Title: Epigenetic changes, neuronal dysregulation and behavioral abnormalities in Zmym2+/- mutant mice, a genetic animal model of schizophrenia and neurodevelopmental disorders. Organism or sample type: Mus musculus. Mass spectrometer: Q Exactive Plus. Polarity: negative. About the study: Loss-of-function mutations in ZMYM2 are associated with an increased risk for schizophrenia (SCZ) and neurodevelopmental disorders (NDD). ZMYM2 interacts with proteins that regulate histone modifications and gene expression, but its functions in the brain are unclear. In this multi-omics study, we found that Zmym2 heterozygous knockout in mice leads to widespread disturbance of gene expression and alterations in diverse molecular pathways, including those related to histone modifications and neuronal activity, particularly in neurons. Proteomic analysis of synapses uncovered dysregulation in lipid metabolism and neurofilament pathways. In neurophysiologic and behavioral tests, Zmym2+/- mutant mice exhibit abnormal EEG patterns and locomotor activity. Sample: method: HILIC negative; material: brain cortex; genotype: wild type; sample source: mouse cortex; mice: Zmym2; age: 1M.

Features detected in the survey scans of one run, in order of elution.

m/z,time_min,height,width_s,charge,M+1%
145.051,6.61,1.8e5,6,-,-
446.983,6.61,1.7e5,4,-,-
73.114,6.61,1.6e5,6,-,-
408.285,6.61,1.3e5,5,-,-
211.997,6.61,5.3e5,7,-,-
76.970,6.62,1.1e6,6,-,-
294.000,6.62,2.4e5,6,-,-
309.974,6.62,4.3e5,3,-,-
78.959,6.63,1.4e6,2,-,-
99.009,6.63,1.9e5,1,-,-
89.024,6.63,1.3e6,13,-,-
117.019,6.63,1.2e6,2,-,-
73.029,6.63,6.8e5,2,-,-
449.292,6.63,1.2e5,81,-,-
293.176,6.64,1.7e5,7,-,-
390.255,6.64,1.5e5,10,-,-
85.030,6.64,1.0e6,2,-,-
186.974,6.64,3.9e5,79,-,-
123.991,6.64,3.1e5,4,-,-
122.976,6.64,2.8e5,2,-,-
186.041,6.64,1.3e5,3,-,-
101.024,6.65,9.4e5,2,1,4
131.035,6.65,4.9e5,2,-,-
177.040,6.65,1.9e5,5,-,-
105.019,6.65,1.8e5,6,-,-
511.328,6.65,1.6e5,42,-,-
103.040,6.65,1.2e6,2,1,5
99.009,6.65,4.5e5,1,-,-
124.999,6.65,2.8e5,2,-,-
142.999,6.65,2.4e5,2,-,-
173.009,6.66,8.6e5,5,-,-
87.045,6.66,3.0e5,4,-,-
119.017,6.66,1.5e5,69,-,-
94.981,6.66,1.3e6,3,-,-
72.993,6.66,2.1e5,2,-,-
103.040,6.66,1.0e6,2,1,6
123.991,6.66,2.6e5,1,-,-
99.009,6.67,5.7e5,1,1,5
75.009,6.67,1.9e5,3,-,-
168.963,6.67,1.5e5,10,-,-
141.017,6.67,1.1e6,2,-,-
122.976,6.67,3.2e5,4,-,-
142.999,6.67,3.0e5,4,-,-
124.999,6.67,2.5e5,4,-,-
98.972,6.67,1.3e5,25,-,-
123.991,6.68,2.3e5,1,-,-
88.040,6.69,4.4e5,2,-,-
76.970,6.69,1.4e6,1,-,-
99.009,6.70,5.9e5,2,-,-
75.009,6.70,2.5e5,2,-,-
210.992,6.70,1.3e5,6,-,-
94.981,6.70,1.2e6,6,-,-
75.009,6.71,2.9e5,2,-,-
72.993,6.72,1.3e6,2,-,-
244.971,6.72,1.6e5,7,-,-
76.970,6.73,1.3e6,6,-,-
172.986,6.73,5.4e5,6,-,-
73.029,6.73,1.2e6,1,-,-
136.033,6.74,1.7e5,7,-,-
606.075,6.75,5.2e5,5,1,18
135.019,6.76,1.2e6,6,1,5
87.009,6.77,3.1e5,7,-,-
170.970,6.77,2.4e5,4,-,-
289.018,6.77,1.3e5,2,-,-
268.947,6.78,2.1e5,4,-,-
112.052,6.78,3.9e5,6,-,-
115.000,6.78,4.6e5,4,-,-
174.993,6.79,1.2e5,79,-,-
141.017,6.80,1.0e6,8,-,-
76.970,6.81,1.4e6,4,-,-
73.030,6.81,4.8e5,2,-,-
122.976,6.81,2.3e5,2,-,-
147.030,6.81,6.6e5,4,-,-
123.991,6.81,2.5e5,1,-,-
97.988,6.82,1.3e5,10,-,-
124.999,6.83,2.5e5,7,1,6
141.017,6.83,1.1e6,3,-,-
300.049,6.84,4.1e5,6,-,-
174.041,6.84,3.1e5,8,-,-
73.030,6.84,5.2e5,2,-,-
173.958,6.85,7.2e5,16,-,-
122.976,6.86,4.7e5,4,1,3
71.014,6.88,7.2e5,2,-,-
142.999,6.88,2.9e5,7,-,-
123.992,6.88,2.5e5,4,-,-
124.999,6.88,2.3e5,3,-,-
141.017,6.88,1.1e6,2,-,-
122.976,6.90,4.7e5,4,-,-
124.999,6.90,2.5e5,2,-,-
123.992,6.90,2.2e5,2,-,-
87.045,6.90,1.3e5,8,-,-
71.014,6.91,5.6e5,7,-,-
565.049,6.91,2.5e5,6,-,-
76.970,6.91,1.2e6,3,-,-
94.981,6.92,1.2e6,9,-,-
103.004,6.92,4.2e5,6,-,-
96.976,6.93,2.2e5,1,-,-
73.030,6.93,7.3e5,8,1,4
94.981,6.94,1.3e6,18,-,-
76.970,6.95,1.2e6,3,-,-
